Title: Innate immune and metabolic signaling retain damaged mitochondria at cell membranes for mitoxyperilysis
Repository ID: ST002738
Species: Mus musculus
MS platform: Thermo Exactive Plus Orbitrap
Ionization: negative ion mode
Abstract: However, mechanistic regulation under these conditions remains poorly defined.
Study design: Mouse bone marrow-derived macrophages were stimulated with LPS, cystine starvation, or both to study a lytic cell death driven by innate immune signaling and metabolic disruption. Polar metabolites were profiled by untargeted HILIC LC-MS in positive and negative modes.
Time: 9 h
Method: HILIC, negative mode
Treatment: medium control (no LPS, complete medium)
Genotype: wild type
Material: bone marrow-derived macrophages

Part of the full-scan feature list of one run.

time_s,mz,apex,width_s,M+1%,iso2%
134,363.2572,3.5e4,7,-,-
137,293.1790,8.7e5,12,11,3
137,203.0020,6.3e5,15,5,3
137,201.0227,4.3e5,12,6,-
137,321.2104,2.4e5,10,17,-
137,309.1739,2.1e5,15,14,-
137,335.2259,1.4e5,10,13,-
137,370.0753,1.2e5,15,21,-
137,79.9568,9.5e4,22,-,-
137,337.2052,9.2e4,10,21,-
137,146.9875,9.2e4,15,-,-
137,307.1945,8.8e4,10,-,-
137,107.0500,8.1e4,12,-,-
137,217.0174,5.6e4,15,-,-
137,423.2785,5.4e4,7,-,-
137,214.0720,4.9e4,10,-,-
137,197.0311,4.8e4,15,-,-
137,188.0066,4.4e4,12,-,-
137,395.2470,4.1e4,10,-,-
137,232.9946,3.6e4,15,-,-
137,173.9908,3.3e4,12,-,-
137,93.0343,3.2e4,15,-,-
137,211.0467,3.0e4,12,-,-
137,257.0486,3.0e4,10,-,-
139,281.0592,2.3e5,17,24,-
139,279.1632,1.3e5,17,14,-
139,227.9972,8.9e4,15,-,-
139,183.0154,7.8e4,10,-,-
139,60.0167,5.0e4,77,-,-
139,197.0203,4.3e4,12,-,-
139,381.2317,4.2e4,12,-,-
139,191.1077,4.1e4,65,21,-
139,269.1391,3.0e4,15,-,-
139,282.0570,2.7e4,10,-,-
141,212.9792,7.3e5,12,-,-
141,371.0595,6.9e5,12,16,3
141,162.9030,1.4e5,17,-,-
141,168.9997,1.1e5,15,-,-
141,272.1190,8.8e4,15,22,-
141,146.9084,8.3e4,15,-,-
141,463.2884,7.9e4,7,-,-
141,164.9000,7.9e4,17,-,-
141,287.1425,7.6e4,12,26,-
141,353.2002,5.0e4,15,16,-
141,237.1164,3.8e4,12,-,-
141,369.0437,2.7e4,15,-,-
141,229.0537,2.7e4,17,-,-
144,213.9638,6.0e5,12,6,6
144,183.0047,4.3e5,12,5,-
144,337.0539,1.9e5,15,19,-
144,140.0353,1.4e5,15,-,-
144,154.9842,1.3e5,15,-,-
144,209.0851,7.4e4,10,-,-
144,167.0019,6.1e4,22,-,-
144,280.1346,4.3e4,18,28,-
144,148.9065,4.0e4,15,-,-
144,252.0731,3.8e4,10,21,-
144,279.1268,2.8e4,15,-,-
146,273.1269,8.8e5,22,22,-
146,118.9925,3.4e5,10,-,-
146,162.9825,3.1e5,10,-,-
146,265.0748,2.3e5,15,9,-
146,181.0540,1.3e5,13,-,-
146,168.9813,9.0e4,18,-,-
146,216.9941,8.0e4,20,-,-
146,231.0330,6.6e4,10,-,-
146,351.1633,6.0e4,10,-,-
146,161.9866,5.6e4,10,-,-
146,274.1248,4.6e4,22,31,-
146,305.0453,2.7e4,12,-,-
146,95.9520,2.7e4,15,-,-
149,226.0179,1.7e5,15,8,-
149,250.0752,4.1e4,15,-,-
149,166.0222,3.2e4,18,-,-
149,61.0176,2.8e4,45,-,-
151,212.0023,4.8e5,15,6,4
151,230.0126,8.5e4,20,9,-
151,96.9600,4.9e4,25,-,-
151,355.0644,4.1e4,18,-,-
151,481.2988,3.7e4,13,25,-
151,239.0957,3.3e4,15,-,-
154,298.9993,4.1e4,15,-,-
154,259.1110,3.6e4,30,26,-
154,167.0382,3.5e4,18,-,-
154,115.0400,3.4e4,65,-,-
154,93.0342,3.2e4,12,-,-
157,339.1999,7.6e5,12,16,5
157,236.0961,3.5e5,12,7,3
157,242.0127,3.1e5,17,8,4
157,196.0107,1.2e5,15,-,-
157,152.9863,7.6e4,59,-,-
157,157.1233,6.5e4,65,-,-
157,273.1338,6.3e4,25,22,-
157,158.9390,5.0e4,117,-,-
157,483.1690,3.9e4,15,-,-
157,143.1077,3.3e4,72,-,-
157,155.0017,3.2e4,65,-,-
157,99.9257,2.8e4,20,-,-
159,251.0956,7.9e4,27,-,-
159,171.1390,3.9e4,67,-,-
164,297.1528,4.4e5,20,16,-
164,188.9863,1.5e5,25,7,-
164,222.0770,5.5e4,10,-,-
164,241.0539,3.0e4,12,-,-
164,164.9863,3.0e4,52,-,-
166,139.0070,2.3e5,22,4,5
166,197.0488,7.6e4,17,11,-
166,181.9917,4.7e4,20,-,-
166,397.2053,4.3e4,17,-,-
169,213.0323,1.9e5,17,9,30
169,86.9552,2.9e4,30,-,-
171,181.0176,1.7e5,55,6,-
171,183.0332,4.2e4,35,-,-
171,116.9724,3.2e4,62,-,-
171,256.2360,3.1e4,65,-,-
174,167.9317,7.5e4,30,-,-
174,298.9428,4.8e4,10,-,-
174,99.9258,3.1e4,42,-,-
176,141.0170,2.3e5,60,3,-
176,473.2823,1.5e5,10,33,-
176,124.9914,9.1e4,32,-,-
176,216.0545,2.9e4,62,-,-
179,146.9660,1.7e5,40,-,-
179,315.1364,7.0e4,10,-,-
179,193.0538,3.3e4,17,-,-
184,204.9730,7.5e4,12,-,-
184,277.1441,4.9e4,10,-,-
184,197.0124,3.9e4,27,-,-
184,389.1007,3.1e4,25,-,-
186,207.0121,6.7e4,15,10,-
186,365.0562,4.7e4,27,-,-
186,213.0226,2.9e4,12,-,-
189,161.0243,6.3e4,10,-,-
189,193.0176,4.1e4,15,-,-
189,250.0608,3.7e4,20,17,-
189,307.0399,3.3e4,12,-,-
191,353.0489,9.3e5,15,16,5
191,213.0438,1.7e5,20,5,4
191,637.1855,1.5e5,12,25,-
191,250.0635,7.1e4,17,28,-
191,263.0705,6.1e4,15,-,-
191,306.0894,5.9e4,20,-,-
191,111.9751,5.7e4,17,-,-
191,187.0395,5.3e4,15,-,-
191,212.9791,4.4e4,137,-,-
191,76.9009,3.7e4,15,-,-
191,441.0624,3.2e4,12,-,-
191,117.0344,3.1e4,10,-,-
191,264.0786,3.0e4,15,-,-
191,147.9465,2.9e4,89,-,-
194,168.9893,1.2e5,141,-,-
194,215.0020,3.8e4,22,-,-
194,79.9570,3.4e4,35,-,-
196,392.0750,1.6e5,15,18,-
196,180.0336,7.3e4,17,-,-
196,227.9971,4.6e4,17,-,-
196,137.9866,3.5e4,122,-,-
196,85.0293,3.1e4,104,-,-
196,71.0134,2.7e4,30,-,-
196,110.9580,2.7e4,79,-,-
198,357.1013,7.2e4,20,15,-
198,199.0069,6.5e4,57,-,-
201,115.0036,6.7e4,54,-,-
201,129.0193,6.0e4,69,-,-
201,166.0145,4.7e4,27,-,-
206,195.9532,7.3e4,64,-,-
206,204.3756,2.7e4,22,-,-
208,215.0513,8.3e4,37,17,-
208,249.1494,2.8e4,22,-,-
213,119.9469,7.4e4,22,-,-
213,62.0006,3.1e4,10,-,-
216,297.0470,4.8e5,7,-,-
216,125.9288,1.9e5,166,-,-
216,325.1841,7.0e4,32,19,-
216,143.9913,5.2e4,25,-,-
216,299.0438,4.7e4,7,-,-
216,265.0745,4.0e4,35,7,-
218,223.0282,5.1e5,10,3,7
218,224.0278,6.2e4,10,-,-
218,62.0003,4.0e4,10,-,-
218,313.0783,3.8e4,15,-,-
221,301.1659,5.1e4,7,-,-
223,239.0595,1.9e5,15,4,8
223,648.3262,5.6e4,7,-,-
223,62.0006,3.8e4,7,-,-
223,240.0590,3.2e4,10,-,-
226,62.9848,2.1e5,22,-,-
228,165.0408,3.8e5,10,3,5
228,161.9136,1.9e5,49,-,-
228,443.2473,4.9e4,7,-,-
228,156.0302,4.0e4,15,-,-
228,179.0349,3.7e4,35,-,-
228,149.0094,3.3e4,7,-,-
231,61.9824,6.6e4,17,-,-
231,416.0218,6.0e4,10,-,-
231,61.9747,4.1e4,10,-,-
231,62.0004,3.8e4,10,-,-
231,61.9741,2.7e4,12,-,-
233,211.1339,6.2e5,10,8,-
233,313.0783,7.5e4,10,-,-
